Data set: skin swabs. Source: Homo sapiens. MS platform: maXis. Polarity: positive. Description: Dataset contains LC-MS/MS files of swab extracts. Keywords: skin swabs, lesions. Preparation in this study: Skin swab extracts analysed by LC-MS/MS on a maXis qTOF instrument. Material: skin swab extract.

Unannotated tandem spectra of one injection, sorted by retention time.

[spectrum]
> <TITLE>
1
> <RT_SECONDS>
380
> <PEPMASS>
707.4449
m/z	Relative intensity
133.0855	32.7
171.1138	17.2
221.0171	20.8
221.1561	22.5
227.2061	19.0
272.2075	20.8
291.2226	68.2
292.2596	21.6
350.2448	21.0
379.2918	21.6
413.1487	18.1
489.3623	20.8
493.2550	19.9
505.3163	19.2
507.2678	23.0
548.3479	21.0
587.5706	17.7
602.4672	17.4
703.5099	22.5
703.8622	18.5
704.5107	51.7
705.4775	100.0

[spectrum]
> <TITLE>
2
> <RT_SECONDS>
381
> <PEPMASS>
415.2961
m/z	Relative intensity
105.0704	1.2
121.0981	1.0
127.1472	1.5
135.0758	1.0
191.1096	1.3
201.1599	0.9
203.1807	1.4
213.0700	0.7
221.1326	1.0
230.1118	0.9
239.1295	0.7
255.2072	0.8
265.1678	0.7
279.1881	0.9
326.6618	1.4
347.2081	0.9
355.2216	1.0
375.2000	0.9
397.3026	0.8
407.1575	0.9
413.2453	13.9
415.3003	100.0

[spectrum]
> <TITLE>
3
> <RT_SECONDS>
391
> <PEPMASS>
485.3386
m/z	Relative intensity
89.0553	17.4
107.0746	5.7
121.0634	29.0
133.0854	58.3
165.0892	24.5
166.0906	5.8
167.1043	6.0
175.1512	6.9
177.1179	22.7
209.1195	6.9
221.1403	6.2
247.2027	32.4
291.2303	32.9
292.2339	9.3
301.2354	6.9
335.2714	5.8
339.2594	7.4
359.2097	100.0
360.2000	8.2
360.2244	6.3
441.3354	29.1
442.3190	7.1

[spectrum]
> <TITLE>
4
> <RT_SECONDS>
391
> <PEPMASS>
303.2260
m/z	Relative intensity
109.0996	29.7
117.0686	12.6
123.1114	10.2
133.0985	70.0
147.1152	22.7
151.1082	8.6
159.1142	53.7
160.1209	18.0
173.1301	74.2
174.1327	18.0
179.1039	14.2
185.1324	21.8
187.1437	8.8
193.1194	39.8
205.1231	13.1
224.1525	8.6
255.2085	48.8
256.2141	21.7
257.2197	29.6
258.2307	9.7
301.2158	81.1
303.2300	100.0

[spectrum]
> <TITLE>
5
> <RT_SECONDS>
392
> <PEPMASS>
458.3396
m/z	Relative intensity
121.0628	17.0
133.0847	10.0
145.0972	5.1
150.0928	4.8
165.0890	10.4
166.0948	5.1
173.1286	5.6
177.1063	5.7
185.1939	5.3
195.1735	4.8
203.1774	6.2
209.1151	9.6
213.1220	5.1
223.1849	5.1
247.2040	10.8
291.2324	10.6
315.1792	45.5
316.1820	8.1
441.3200	100.0
442.3217	44.5
447.2485	4.7
455.3488	5.1

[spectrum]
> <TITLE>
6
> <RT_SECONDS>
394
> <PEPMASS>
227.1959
m/z	Relative intensity
85.0988	7.1
95.0843	10.8
97.0982	8.4
107.0810	5.3
109.0993	11.0
111.0784	12.5
115.0737	5.7
121.0993	7.5
125.0934	8.5
129.0888	5.5
135.1151	23.4
139.1093	14.6
143.1057	9.1
149.1281	7.1
153.1243	11.5
167.1397	7.7
171.1362	7.1
191.1774	63.7
192.1791	8.0
209.1885	100.0
210.1921	13.2
227.1983	43.6

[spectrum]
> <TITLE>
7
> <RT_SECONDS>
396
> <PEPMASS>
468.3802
m/z	Relative intensity
133.0837	28.4
177.1084	11.8
205.1394	5.7
239.1478	5.6
265.1585	4.8
282.2027	4.9
283.1721	100.0
284.1763	14.5
302.9027	4.2
451.3580	6.6
459.2885	6.4
465.3069	10.0
466.3022	6.4
466.5296	5.5
468.3848	41.4

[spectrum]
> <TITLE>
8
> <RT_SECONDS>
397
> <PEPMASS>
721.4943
m/z	Relative intensity
89.0577	4.2
131.0686	4.6
133.0839	5.2
147.0986	4.3
165.0879	4.4
221.1319	7.0
228.1196	12.5
235.1417	4.3
259.1722	4.2
305.1678	4.6
305.2477	7.4
425.2924	4.2
437.2371	4.1
530.3580	4.8
718.5137	17.4
718.5773	7.2
719.4930	100.0

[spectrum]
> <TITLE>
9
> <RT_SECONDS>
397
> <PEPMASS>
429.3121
m/z	Relative intensity
89.0495	26.4
109.0961	38.2
133.0972	39.0
145.0985	34.2
161.1263	24.8
173.1286	29.3
187.1449	22.8
204.1880	26.0
207.1689	33.7
217.1974	34.6
237.1578	22.8
240.2311	54.1
245.2287	26.0
275.1839	29.3
280.0642	39.4
309.1302	41.9
327.0793	24.0
333.3043	35.8
379.6953	30.9
409.3355	51.6
414.2871	28.9
427.3591	100.0

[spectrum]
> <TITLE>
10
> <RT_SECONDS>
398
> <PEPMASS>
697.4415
m/z	Relative intensity
87.0785	2.2
99.0797	1.4
115.0745	1.9
117.0878	3.2
157.1208	13.5
159.1361	1.7
185.1472	1.6
215.0877	2.4
227.1970	2.4
247.1932	1.4
273.2011	3.8
273.2378	4.2
331.2479	1.9
419.2368	2.0
436.1801	1.5
453.3020	1.7
694.4742	5.0
694.5198	2.4
694.9368	1.5
695.4016	1.7
695.4802	3.7
697.4474	100.0

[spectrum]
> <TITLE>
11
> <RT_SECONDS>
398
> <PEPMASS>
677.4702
m/z	Relative intensity
85.0651	1.7
103.0727	2.4
133.0806	3.1
221.1411	2.7
227.1033	1.5
262.2217	2.0
291.1078	1.4
291.2389	1.7
335.1954	1.5
353.2147	1.6
373.1869	1.6
425.3330	1.8
516.3892	1.4
603.3121	1.7
604.1151	1.5
652.1428	1.3
661.4510	1.6
674.4781	5.0
674.9256	1.4
675.3890	1.7
675.4739	12.4
677.4776	100.0

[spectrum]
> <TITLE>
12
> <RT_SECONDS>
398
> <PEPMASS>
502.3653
m/z	Relative intensity
133.0828	62.0
163.1570	31.0
177.1102	33.0
213.1114	34.5
229.1013	33.0
247.2027	74.2
265.1846	32.6
305.2527	31.8
333.2011	37.6
359.2062	34.1
361.2241	34.5
368.0699	34.5
379.1507	44.7
387.1851	31.0
415.1735	41.6
416.1855	42.4
417.2656	38.0
433.2054	59.2
443.3367	39.6
463.2425	33.7
485.3375	100.0
485.3593	94.5

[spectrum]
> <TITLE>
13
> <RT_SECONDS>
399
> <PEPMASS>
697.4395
m/z	Relative intensity
99.0729	1.1
101.0522	1.3
149.1125	1.3
157.1190	3.6
161.1171	1.2
171.1777	1.2
185.1836	1.4
215.1622	3.9
229.2116	1.7
273.2011	1.2
273.2370	1.4
274.2487	1.6
278.1385	1.3
287.2515	1.7
536.2802	1.3
597.3218	2.5
637.3795	1.2
693.4957	2.0
694.4588	2.3
694.4979	3.6
695.5063	1.4
697.4475	100.0

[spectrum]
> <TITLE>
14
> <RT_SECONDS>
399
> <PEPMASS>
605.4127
m/z	Relative intensity
89.0553	44.6
101.0532	20.8
115.1080	35.9
121.0625	24.2
133.0813	22.2
147.0818	22.0
209.1089	37.5
216.2234	25.9
221.1368	22.4
273.2425	24.2
305.2501	24.6
369.2764	27.7
448.7632	22.8
490.3272	22.6
510.2624	23.5
525.2527	20.6
585.4485	32.2
587.4031	100.0
587.4432	30.2
588.4200	40.4
602.4675	21.3
603.4211	39.5

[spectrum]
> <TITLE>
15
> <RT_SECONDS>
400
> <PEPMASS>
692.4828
m/z	Relative intensity
87.0341	5.0
121.0692	4.4
133.0858	8.7
205.1565	4.1
209.1093	6.4
221.0260	4.2
261.2143	5.8
262.2668	6.3
275.1392	4.5
305.2464	10.2
306.2661	5.8
379.1478	4.4
394.2974	5.2
429.2509	4.4
458.9231	4.1
507.3661	5.0
529.8245	4.7
675.4667	7.4
676.4692	5.2
677.3499	4.0
689.8647	4.9
692.4904	100.0

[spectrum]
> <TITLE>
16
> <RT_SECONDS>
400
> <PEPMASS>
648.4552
m/z	Relative intensity
131.0852	20.5
133.0827	20.5
147.1028	27.4
175.0892	15.5
177.1128	32.3
182.9991	17.1
197.1246	16.9
212.1335	15.9
261.2190	44.7
287.2209	15.3
299.2022	21.8
305.2451	64.9
306.2471	31.0
353.1686	16.2
491.2752	15.5
492.2938	22.0
546.8321	17.8
583.2232	19.1
631.4401	100.0
643.4363	16.2
645.4584	16.8
646.4095	19.6

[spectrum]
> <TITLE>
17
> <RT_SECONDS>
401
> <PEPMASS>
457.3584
m/z	Relative intensity
89.0582	33.3
107.0853	42.7
109.1013	47.7
123.1136	33.3
133.0822	67.9
159.1151	31.5
163.1141	33.9
205.1940	38.4
219.2093	41.4
222.1378	31.2
247.2152	31.2
262.1586	36.6
377.3245	100.0
378.3295	65.1
387.7433	29.7
434.7317	34.2
437.3445	43.8
439.3547	53.5
441.3247	76.0
454.3452	98.5
455.3155	36.3
455.3563	81.4

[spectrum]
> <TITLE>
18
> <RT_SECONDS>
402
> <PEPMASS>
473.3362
m/z	Relative intensity
97.0636	10.0
117.0903	18.8
121.0972	14.9
175.1282	21.8
177.1126	13.2
187.1458	16.5
201.1602	22.8
247.1698	12.3
259.1353	10.0
282.2778	41.7
315.1739	29.2
375.3004	15.8
377.2884	10.6
377.3211	16.4
395.2977	18.5
414.2929	9.9
437.2990	17.0
455.3091	100.0
456.3074	24.2
456.3342	28.8
457.3196	16.1
471.2989	15.7

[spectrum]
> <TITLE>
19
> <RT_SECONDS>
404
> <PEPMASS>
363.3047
m/z	Relative intensity
89.0585	45.1
195.1204	33.7
196.1182	19.6
227.1808	13.3
262.0884	19.1
267.2691	18.3
301.1454	4.2
315.9484	17.0
361.2146	17.5
361.2605	14.9
363.3083	100.0

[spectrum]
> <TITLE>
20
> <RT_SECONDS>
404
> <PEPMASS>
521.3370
m/z	Relative intensity
89.0529	1.7
127.1379	1.5
132.1402	1.5
133.0830	2.8
177.1090	2.4
185.1904	1.5
206.1141	1.6
214.7624	1.4
221.1363	2.7
224.0946	1.4
235.1579	1.5
282.2786	5.0
315.2743	1.4
381.1816	1.4
443.3402	5.0
444.3410	1.5
477.3306	2.0
494.7974	1.5
505.3947	1.5
519.2663	2.6
519.3307	22.0
521.3418	100.0

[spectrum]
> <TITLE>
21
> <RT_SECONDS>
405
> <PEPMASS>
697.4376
m/z	Relative intensity
101.0612	70.7
103.0430	61.1
147.0603	78.3
160.1074	46.5
233.1675	51.6
235.1588	66.2
276.1113	56.1
278.2088	46.5
287.1558	56.1
301.1510	49.0
332.1667	52.8
343.2517	50.9
351.2426	48.4
366.2993	54.1
387.1437	47.7
389.2147	52.2
512.3605	48.4
597.3342	59.8
671.4263	54.1
694.4799	100.0
695.4518	86.0
695.9325	70.7

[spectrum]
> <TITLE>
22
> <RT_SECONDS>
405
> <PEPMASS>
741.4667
m/z	Relative intensity
109.0719	5.6
131.0671	3.5
133.0892	3.2
175.0894	3.5
214.8308	3.3
258.1416	3.1
325.2714	4.1
340.2330	3.2
383.1808	2.8
411.2438	4.1
443.2372	3.0
448.2531	2.9
583.4445	3.2
603.0658	3.4
641.3506	3.8
681.1020	3.4
686.4020	3.6
704.4091	3.2
732.5118	4.1
738.4952	6.3
739.5549	3.4
741.4713	100.0

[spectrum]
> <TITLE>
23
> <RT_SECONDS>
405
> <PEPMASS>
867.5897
m/z	Relative intensity
160.0453	2.2
229.1946	1.9
229.2103	2.3
247.2086	1.7
259.2250	1.7
264.1891	2.2
269.1460	2.6
343.2314	1.9
349.1829	1.7
456.3190	2.3
484.8151	1.7
493.2672	2.5
525.3207	1.9
569.1523	2.3
656.4965	2.1
679.9480	2.7
809.7676	2.8
813.8911	2.2
844.4932	2.0
863.6383	3.8
864.8016	1.9
867.6003	100.0

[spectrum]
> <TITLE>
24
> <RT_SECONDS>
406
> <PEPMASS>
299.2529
m/z	Relative intensity
83.0822	30.4
95.0826	19.8
119.0852	16.4
125.1295	25.8
135.1231	17.1
139.1116	17.3
140.1485	35.6
147.1152	24.5
161.1283	15.4
165.1239	18.8
171.1408	14.8
179.1442	20.3
179.1803	14.6
190.1660	16.3
245.2308	36.9
263.2358	74.7
264.2334	17.4
281.2481	38.1
283.2630	17.1
285.1803	19.6
295.1497	14.6
299.2564	100.0

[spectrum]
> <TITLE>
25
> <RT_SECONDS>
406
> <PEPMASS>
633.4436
m/z	Relative intensity
141.1659	1.7
147.0775	1.5
157.1252	1.7
177.1097	2.0
233.1348	1.4
261.2244	2.0
265.1648	1.8
305.2548	1.4
477.8130	1.4
513.3815	2.6
514.3809	2.4
529.3624	1.7
546.8311	1.4
546.9991	1.4
553.4297	2.2
571.3563	1.5
581.3819	1.4
631.2538	1.5
631.3859	2.3
631.4333	3.5
631.7629	2.0
633.4523	100.0

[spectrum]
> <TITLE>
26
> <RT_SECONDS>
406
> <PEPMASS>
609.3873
m/z	Relative intensity
89.0573	2.3
101.0992	2.0
103.0735	2.1
159.1367	2.0
173.1105	1.9
185.1907	4.3
211.0992	2.0
229.2155	4.2
243.2257	2.3
278.2151	1.9
287.2580	4.7
295.6932	2.0
331.2746	2.3
399.1936	2.8
481.3698	4.1
526.4274	2.3
531.3914	8.8
532.4008	2.0
573.2725	2.0
606.4001	6.3
606.8954	2.8
609.3946	100.0

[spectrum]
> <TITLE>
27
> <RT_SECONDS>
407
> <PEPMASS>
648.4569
m/z	Relative intensity
115.0717	8.8
165.0898	8.2
175.1243	7.7
191.1436	9.6
204.9984	9.8
221.0209	8.8
239.1538	12.7
303.2601	9.4
305.2420	11.5
315.1980	9.3
333.2077	7.9
347.1625	11.2
358.2902	8.1
383.2704	8.4
447.2455	10.0
554.4567	9.8
570.5925	9.0
589.2910	9.3
589.4136	13.8
630.3422	8.4
631.4393	24.7
648.4611	100.0

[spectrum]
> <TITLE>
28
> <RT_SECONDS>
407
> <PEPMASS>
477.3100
m/z	Relative intensity
83.0870	8.1
90.0648	7.6
102.0994	8.6
113.0966	9.2
161.1055	8.2
199.0847	7.8
250.1521	11.5
282.2798	7.6
297.1591	8.0
330.2402	8.3
345.2339	7.6
359.2929	8.3
360.2905	9.6
375.2236	9.4
380.1967	8.7
385.3002	9.0
417.2335	8.5
422.3409	10.4
423.3645	8.8
454.2603	12.5
475.3016	100.0
475.8096	66.6

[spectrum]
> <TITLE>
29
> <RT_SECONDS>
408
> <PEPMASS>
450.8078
m/z	Relative intensity
89.0593	32.1
117.0861	31.8
133.0880	33.6
135.0900	44.5
147.0816	27.7
177.1060	39.8
178.1089	27.7
188.1057	27.7
199.1250	35.0
232.1259	50.0
254.2459	25.9
265.1585	37.2
321.1213	32.1
332.1720	47.8
340.2106	51.8
340.7064	35.8
351.1975	100.0
351.6935	44.2
391.1619	26.6
433.2836	26.3
437.2270	25.9
450.8108	33.6

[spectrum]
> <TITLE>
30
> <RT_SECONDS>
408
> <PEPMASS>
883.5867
m/z	Relative intensity
87.0430	7.6
191.1063	3.2
223.8841	4.2
233.1796	5.7
266.1859	3.5
435.2315	3.3
452.1228	4.0
481.3807	3.4
542.3045	2.8
564.2156	3.6
565.3669	3.6
701.4011	4.0
721.3486	3.1
734.6862	3.3
776.0054	3.2
845.5369	3.4
846.3524	2.9
848.5391	2.9
879.6354	4.7
880.6601	8.2
881.5826	3.5
883.5941	100.0

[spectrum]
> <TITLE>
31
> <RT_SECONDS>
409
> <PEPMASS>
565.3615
m/z	Relative intensity
131.1021	16.2
135.1153	11.6
185.1878	21.3
191.1180	12.3
205.1442	16.9
219.1586	14.0
229.1961	15.2
229.2176	21.7
233.1782	16.5
243.2361	13.0
244.2292	14.8
287.2547	17.5
307.2097	15.8
311.8341	12.6
334.2165	15.6
337.7254	11.6
479.2679	13.3
537.8289	15.5
562.3909	34.7
562.8754	100.0
563.3695	61.9
563.5657	14.9

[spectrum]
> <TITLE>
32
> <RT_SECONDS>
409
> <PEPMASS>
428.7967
m/z	Relative intensity
81.0659	23.1
133.0809	57.6
134.0825	24.2
147.0757	22.0
161.1319	26.5
165.0903	29.2
195.1368	23.9
219.1219	26.5
223.2025	49.2
227.1216	34.8
245.0801	22.7
271.1481	95.8
275.2091	24.2
329.1837	45.8
329.6961	100.0
341.1925	28.8
347.3203	32.6
355.2088	25.8
374.2195	29.2
413.2949	29.2
426.2904	25.8
427.2303	32.6

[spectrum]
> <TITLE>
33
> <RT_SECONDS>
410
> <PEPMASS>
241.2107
m/z	Relative intensity
81.0661	15.5
99.1148	6.7
101.0944	9.7
107.0781	18.1
111.0742	9.7
121.0993	14.0
123.1161	13.9
126.0960	9.5
126.1204	7.6
129.0742	6.9
135.1131	8.4
139.1063	15.3
157.1199	7.8
179.1811	7.3
184.1265	9.3
205.1927	44.7
223.0942	9.7
223.1782	7.4
223.2067	100.0
223.2533	8.8
224.2056	10.0
241.2141	34.3

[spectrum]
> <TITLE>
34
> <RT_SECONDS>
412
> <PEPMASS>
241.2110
m/z	Relative intensity
85.0986	25.5
107.0822	9.3
109.1031	15.6
115.0712	11.2
121.1014	10.3
123.1130	11.8
125.0975	7.5
135.1145	8.9
137.1300	16.7
139.1081	9.2
143.1018	15.4
163.1446	12.5
167.1428	13.4
171.1345	15.1
185.1474	14.8
205.1927	36.0
205.2137	15.3
206.1956	6.5
223.2061	100.0
224.2119	29.6
241.2111	54.7

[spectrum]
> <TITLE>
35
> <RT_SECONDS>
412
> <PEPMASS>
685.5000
m/z	Relative intensity
89.0600	5.0
117.0901	4.3
133.0830	42.0
177.1117	7.8
221.1383	6.8
229.1434	6.0
235.1509	4.4
265.1664	7.1
353.2176	6.0
359.1160	4.8
459.2872	4.2
503.3072	100.0
504.3133	26.9
505.3014	4.5
683.4276	10.3

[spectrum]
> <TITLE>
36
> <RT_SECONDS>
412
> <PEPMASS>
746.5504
m/z	Relative intensity
99.0791	36.9
115.0709	36.5
133.0859	38.8
177.1067	67.3
179.1174	57.5
189.0415	49.1
205.1439	34.6
228.1187	76.1
250.2019	40.7
289.9411	34.6
400.6897	68.2
470.9211	43.5
479.1819	42.1
540.8608	32.7
547.3360	100.0
557.0939	34.6
611.3597	39.2
662.4386	40.2
679.4414	33.2
744.3277	36.0
744.4054	84.1
744.5526	79.0

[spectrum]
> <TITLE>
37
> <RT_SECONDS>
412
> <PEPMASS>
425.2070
m/z	Relative intensity
93.0731	87.5
122.1041	83.3
125.0819	99.0
195.1751	87.5
221.1516	75.0
225.1849	85.4
228.1156	66.7
235.1549	69.8
235.2016	60.4
262.0987	77.1
303.1919	64.6
307.8463	58.3
358.1792	96.9
369.1407	88.6
384.2192	66.7
384.8470	67.7
406.3193	64.6
407.3161	72.9
409.3541	61.5
423.2769	84.4
423.3239	100.0
423.3567	65.7

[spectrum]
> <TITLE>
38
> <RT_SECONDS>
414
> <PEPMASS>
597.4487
m/z	Relative intensity
89.0572	5.4
133.0840	23.1
177.1072	10.3
178.1163	5.2
221.1404	4.5
265.1638	4.9
415.2509	100.0
416.2578	20.9
595.3669	4.1

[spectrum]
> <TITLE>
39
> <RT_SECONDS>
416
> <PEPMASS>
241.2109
m/z	Relative intensity
95.0840	17.6
97.0632	16.8
97.0991	9.4
101.0641	12.9
107.0841	24.3
111.0788	12.1
115.0797	12.2
121.0986	27.9
125.0926	21.5
129.0895	7.8
136.1190	9.7
139.1057	19.6
149.1363	29.2
153.1253	40.5
157.1145	13.2
163.1481	12.2
167.1381	14.3
185.1529	20.4
205.1938	91.5
206.1957	11.2
223.2028	100.0
241.2138	41.8

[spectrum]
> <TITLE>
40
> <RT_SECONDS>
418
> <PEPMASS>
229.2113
m/z	Relative intensity
89.0554	10.3
104.0811	15.2
173.1502	7.6
177.0892	7.3
229.2138	100.0

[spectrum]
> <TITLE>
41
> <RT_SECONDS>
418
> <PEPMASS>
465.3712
m/z	Relative intensity
103.0728	6.0
107.0684	4.2
133.0829	7.5
177.1111	23.6
216.1988	4.9
239.1422	5.4
273.2366	5.1
283.1725	100.0
284.1807	9.0

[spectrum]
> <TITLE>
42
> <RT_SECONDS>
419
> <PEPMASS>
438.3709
m/z	Relative intensity
133.0852	21.1
151.0928	11.7
171.9845	10.0
187.1356	7.1
195.1205	13.3
203.1801	6.5
217.1513	6.9
227.1729	6.8
239.1459	100.0
240.1525	13.8
297.1786	8.2
313.2396	6.9
317.1681	6.9
337.1847	6.5
377.1623	6.6
399.2272	7.0
409.3483	7.7
417.2044	7.2
420.3531	9.7
421.3548	21.8
422.3609	17.5
438.3770	32.2

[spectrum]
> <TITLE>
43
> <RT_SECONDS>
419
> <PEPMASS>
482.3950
m/z	Relative intensity
133.0838	38.4
145.0824	34.0
177.1096	27.2
178.1681	34.7
195.1223	28.0
199.0875	38.4
227.1930	30.2
257.2495	24.6
267.0439	23.9
283.1465	23.5
284.1882	32.5
294.0433	37.7
297.2008	36.6
320.2088	27.6
344.1048	25.0
368.2090	28.0
379.1763	29.1
386.2743	28.4
425.2465	27.2
465.3760	77.6
480.4082	27.6
482.4008	100.0

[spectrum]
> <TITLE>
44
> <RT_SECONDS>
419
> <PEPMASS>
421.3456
m/z	Relative intensity
85.0951	24.5
97.1040	23.9
133.0856	37.4
149.0230	21.3
177.1113	31.0
227.1760	20.3
239.1436	100.0
271.2613	27.1
277.2352	36.1
336.1929	12.9
357.3100	18.1
358.3116	27.1
363.8896	12.3
395.2091	18.1
402.3070	31.3
403.3133	22.9
404.3286	28.4
418.2278	14.2
419.2010	16.5
419.2404	20.0
419.3558	16.1
421.3403	24.2

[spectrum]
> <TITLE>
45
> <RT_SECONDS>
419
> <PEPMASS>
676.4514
m/z	Relative intensity
87.0423	70.1
87.0784	81.1
115.0738	56.7
121.0611	59.8
148.0999	53.7
159.1307	61.6
201.1278	67.7
204.9901	61.6
237.1539	69.6
247.2048	100.0
287.1947	54.9
293.2043	56.7
301.1495	60.4
309.2258	69.6
317.2019	68.9
321.2170	55.5
329.1714	60.4
335.2613	54.3
339.9047	62.8
383.2728	56.7
526.8328	60.4
614.3835	53.1

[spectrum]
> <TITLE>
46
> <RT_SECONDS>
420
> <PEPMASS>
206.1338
m/z	Relative intensity
95.0972	20.5
142.1270	10.4
152.0730	18.0
158.9922	12.0
163.0987	5.0
170.1179	24.4
176.1197	15.6
188.1239	19.2
206.1370	100.0

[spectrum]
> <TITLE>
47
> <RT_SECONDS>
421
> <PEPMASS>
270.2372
m/z	Relative intensity
111.1191	4.6
211.2016	56.7
212.2065	7.9
229.2146	100.0
230.2178	14.1
247.2281	8.5
248.2252	4.0
270.2381	13.0

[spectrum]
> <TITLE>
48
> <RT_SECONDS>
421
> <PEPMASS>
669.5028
m/z	Relative intensity
89.0583	44.3
135.1299	25.7
191.1257	34.3
229.2173	59.3
243.2395	28.6
257.2202	31.4
283.2609	25.7
286.1025	22.7
287.2542	100.0
308.2210	30.2
345.2210	27.1
349.1327	24.5
355.1860	25.5
359.1309	25.7
365.2431	24.1
367.2444	44.3
387.1428	23.9
441.1996	55.2
589.3539	27.3
603.3842	30.0
612.3026	23.9
669.5085	55.7

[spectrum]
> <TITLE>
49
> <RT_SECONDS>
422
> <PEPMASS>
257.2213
m/z	Relative intensity
85.0978	16.9
133.0970	12.2
147.1190	17.7
156.0969	18.1
161.1247	28.5
175.1481	77.0
215.0989	17.7
257.2240	100.0

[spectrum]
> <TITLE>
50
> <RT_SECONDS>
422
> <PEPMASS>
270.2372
m/z	Relative intensity
211.2036	31.9
229.2138	100.0
230.2118	6.9
247.2276	10.2
270.2413	15.7

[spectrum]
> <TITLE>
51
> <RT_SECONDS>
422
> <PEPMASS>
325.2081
m/z	Relative intensity
82.9436	76.1
98.9822	23.9
99.0214	9.4
147.0759	31.6
169.1013	75.2
173.1320	62.4
174.9606	46.1
243.8280	48.7
260.8383	36.7
286.1811	64.1
307.2674	100.0
307.3354	48.7
323.1040	41.0

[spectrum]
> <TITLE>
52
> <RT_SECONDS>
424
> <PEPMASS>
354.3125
m/z	Relative intensity
83.0746	10.5
97.0438	14.3
99.0605	18.6
113.0763	14.0
117.0686	12.0
124.9983	11.6
127.0937	13.2
131.0896	8.7
145.1043	6.4
251.2718	8.0
257.8091	7.2
283.2805	6.9
291.2622	7.6
311.2775	7.2
331.2988	100.0
332.2925	11.1
332.3233	13.1
333.3076	14.4
334.2791	13.8
335.3064	14.1
352.3148	6.7
354.3145	55.4

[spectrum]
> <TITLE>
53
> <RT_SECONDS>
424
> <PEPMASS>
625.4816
m/z	Relative intensity
114.0708	28.3
115.0765	22.8
133.0844	21.8
171.1711	29.4
185.1151	22.0
206.1360	29.9
219.1484	27.3
229.2134	100.0
230.2178	30.9
233.1779	26.6
253.2025	20.5
259.2292	20.8
273.2406	33.7
287.2615	42.3
290.9263	24.3
295.2222	32.7
347.2911	23.3
379.2767	23.3
566.1141	22.3
622.0319	31.9
623.4142	22.8
625.4894	75.4

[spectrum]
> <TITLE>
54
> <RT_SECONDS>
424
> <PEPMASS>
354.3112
m/z	Relative intensity
101.0439	13.5
102.0382	10.8
103.0636	9.7
115.0539	8.8
118.0694	10.9
127.0787	10.4
170.0947	9.6
197.0710	9.4
212.1954	8.4
213.9715	8.8
223.1267	11.8
245.2257	10.8
293.2626	9.3
295.2818	10.4
296.2794	8.4
297.2850	9.1
313.2887	14.5
314.2870	13.3
331.3018	100.0
331.8640	8.6
332.3040	25.7
354.3158	91.7

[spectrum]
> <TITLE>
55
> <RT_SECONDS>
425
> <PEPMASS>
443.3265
m/z	Relative intensity
81.0288	6.6
83.0846	6.3
89.0522	8.2
121.1012	8.8
164.1483	7.3
171.1683	11.8
184.1036	4.4
188.0100	10.1
213.1127	15.2
225.0880	8.6
236.1602	7.0
256.2139	6.9
315.1673	5.2
323.1844	7.6
327.0180	4.8
361.1948	4.8
365.3124	4.4
377.9664	8.6
401.1717	9.3
425.2615	6.1
441.3446	7.8
443.3327	100.0

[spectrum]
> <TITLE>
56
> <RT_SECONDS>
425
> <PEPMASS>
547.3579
m/z	Relative intensity
89.0945	7.2
129.0488	5.6
133.0792	7.6
147.0999	12.3
168.1248	6.7
177.1054	5.3
185.1881	9.9
191.1248	11.1
205.1379	7.2
209.1162	7.8
219.1611	5.5
229.2115	10.8
273.2381	9.8
311.2474	5.9
331.2794	5.3
338.2321	6.2
448.9730	5.5
544.3755	7.4
544.8696	7.1
545.3228	7.7
545.3792	8.0
547.3624	100.0

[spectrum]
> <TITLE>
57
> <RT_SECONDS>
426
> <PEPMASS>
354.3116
m/z	Relative intensity
99.0882	13.6
101.0374	19.9
113.0720	16.0
117.0688	14.8
197.0728	10.8
205.1178	10.3
213.1610	11.6
241.0470	20.1
286.3146	6.5
295.2775	17.4
313.2825	11.8
313.2953	14.2
331.3049	100.0
332.3076	32.9
335.1959	8.1
338.2492	11.0
338.3278	5.5
349.3018	7.1
352.3690	22.7
354.3137	44.4

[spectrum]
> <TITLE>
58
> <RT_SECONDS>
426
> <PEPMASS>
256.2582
m/z	Relative intensity
99.0800	13.3
102.0869	15.6
145.0970	14.6
163.1439	13.0
174.1340	14.8
183.0859	17.7
183.9077	12.3
198.9145	4.1
239.1219	9.8
256.2620	100.0

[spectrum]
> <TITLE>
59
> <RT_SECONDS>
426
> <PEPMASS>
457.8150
m/z	Relative intensity
87.0404	19.1
103.0734	19.1
109.0985	20.3
133.0826	53.1
133.1064	25.5
166.0867	22.6
180.1090	21.2
203.1384	21.0
219.1792	24.1
254.1357	25.7
265.1697	19.1
293.2174	19.8
300.0801	19.1
319.3577	18.9
341.2074	23.6
351.1982	100.0
369.2587	19.1
389.0517	26.9
389.1899	25.2
437.2328	36.5
455.3155	21.9
457.8091	30.7

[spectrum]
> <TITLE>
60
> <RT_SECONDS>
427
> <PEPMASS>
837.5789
m/z	Relative intensity
103.0714	1.3
137.0596	1.4
197.0850	1.5
240.1156	1.9
307.2090	1.2
392.7910	1.5
397.1399	1.6
397.1944	1.9
455.3097	1.5
457.8089	2.0
461.2360	1.2
505.2955	1.2
563.1548	1.5
580.2746	1.3
620.4232	1.6
629.3058	1.3
793.5125	1.9
818.0391	1.2
833.5453	1.7
833.6410	2.7
835.5771	17.9
837.5908	100.0
